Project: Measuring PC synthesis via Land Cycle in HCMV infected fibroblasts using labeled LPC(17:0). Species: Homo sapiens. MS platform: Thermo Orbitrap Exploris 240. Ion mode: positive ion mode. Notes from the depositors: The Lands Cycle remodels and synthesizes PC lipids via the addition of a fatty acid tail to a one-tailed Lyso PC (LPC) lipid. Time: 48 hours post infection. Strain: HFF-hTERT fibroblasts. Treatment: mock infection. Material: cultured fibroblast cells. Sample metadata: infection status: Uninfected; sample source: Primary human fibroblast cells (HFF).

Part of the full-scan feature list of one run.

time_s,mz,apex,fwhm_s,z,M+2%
414,828.506,1.6e5,4,-,-
414,561.488,1.6e5,6,-,-
415,399.178,4.9e5,119,-,-
415,804.611,4.5e5,6,1,-
415,563.428,2.5e5,6,-,-
415,901.580,2.0e5,9,-,-
415,450.358,1.4e5,5,-,-
416,834.524,6.0e5,10,1,-
416,668.618,5.5e5,5,1,-
416,690.544,4.4e5,9,1,-
416,532.470,4.3e5,4,-,-
416,748.030,2.2e5,4,-,-
416,825.542,1.8e5,5,-,-
416,802.538,1.7e5,14,-,-
416,430.090,1.2e5,2,-,-
416,611.608,4.6e5,2,-,-
416,693.614,4.5e5,7,1,-
416,1249.813,4.3e5,5,1,-
416,520.363,3.8e5,7,-,-
416,502.353,2.1e5,12,-,-
416,688.527,1.4e5,11,-,-
417,933.544,1.8e5,2,-,-
417,851.514,1.7e5,3,-,-
417,795.561,5.3e5,3,-,-
417,858.526,3.2e5,11,-,-
418,1054.726,4.2e5,4,-,-
418,607.434,2.5e5,6,-,-
418,400.182,1.4e5,8,-,-
419,736.583,6.2e5,7,-,-
419,752.595,2.6e5,10,-,-
419,805.576,2.0e5,7,-,-
419,877.580,4.4e5,9,-,-
419,812.495,3.0e5,6,-,-
419,1437.135,2.5e5,4,-,-
420,755.038,5.5e5,6,-,-
420,678.543,4.7e5,8,-,-
420,830.570,3.9e5,12,-,-
420,441.225,3.9e5,16,-,-
420,731.587,3.5e5,4,-,-
420,761.037,3.2e5,6,-,-
420,823.601,2.9e5,4,-,-
421,899.562,4.9e5,7,1,-
421,741.054,3.7e5,7,2,-
421,368.389,3.4e5,4,-,-
421,569.478,2.7e5,5,-,-
421,695.539,2.4e5,6,-,-
421,698.255,1.9e5,44,-,-
421,385.347,6.0e5,4,-,-
421,810.527,5.8e5,11,1,-
421,1464.100,5.3e5,4,1,-
421,816.506,3.5e5,6,-,-
421,878.584,2.9e5,6,-,-
421,747.053,2.9e5,7,-,-
421,839.514,2.8e5,6,-,-
421,827.557,2.8e5,10,-,-
421,820.510,2.0e5,6,-,-
421,530.423,2.0e5,7,-,-
422,617.550,5.4e5,7,1,-
422,774.503,2.8e5,9,-,-
422,770.509,6.3e5,3,-,-
422,611.185,4.3e5,7,-,-
424,933.544,4.1e5,6,-,-
424,812.606,2.3e5,4,-,-
424,825.540,2.1e5,6,-,-
424,799.529,4.9e5,9,-,-
424,1483.937,3.9e5,4,1,-
424,990.702,3.6e5,4,-,-
424,719.627,3.2e5,7,-,-
425,837.546,6.0e5,10,-,-
425,800.543,4.7e5,12,-,-
425,774.528,4.1e5,3,-,-
425,235.169,2.3e5,10,-,-
425,466.259,2.2e5,5,-,-
425,838.558,6.4e5,8,-,-
425,478.316,4.6e5,31,-,-
425,1489.895,3.3e5,4,-,-
426,1259.797,4.6e5,3,-,-
426,1432.038,3.7e5,4,1,-
426,377.215,2.7e5,2,-,-
427,803.558,6.0e5,21,-,-
427,678.507,5.9e5,7,-,-
427,786.504,5.5e5,4,-,-
427,698.254,2.2e5,7,-,-
427,1516.129,4.5e5,8,-,-
427,802.559,3.6e5,15,-,-
427,865.703,3.6e5,3,-,-
427,1491.120,3.0e5,5,-,-
427,1499.089,2.1e5,6,-,-
428,704.557,4.7e5,11,-,-
428,1475.088,3.7e5,9,1,-
428,824.543,2.9e5,7,-,-
429,744.494,6.4e5,6,-,-
429,839.563,3.7e5,7,-,-
429,801.545,3.2e5,20,-,-
429,811.529,3.1e5,5,-,-
429,826.559,3.1e5,8,-,-
429,484.269,3.9e5,29,-,-
429,816.555,2.2e5,9,-,-
430,743.606,6.1e5,9,-,-
430,770.061,2.3e5,4,-,-
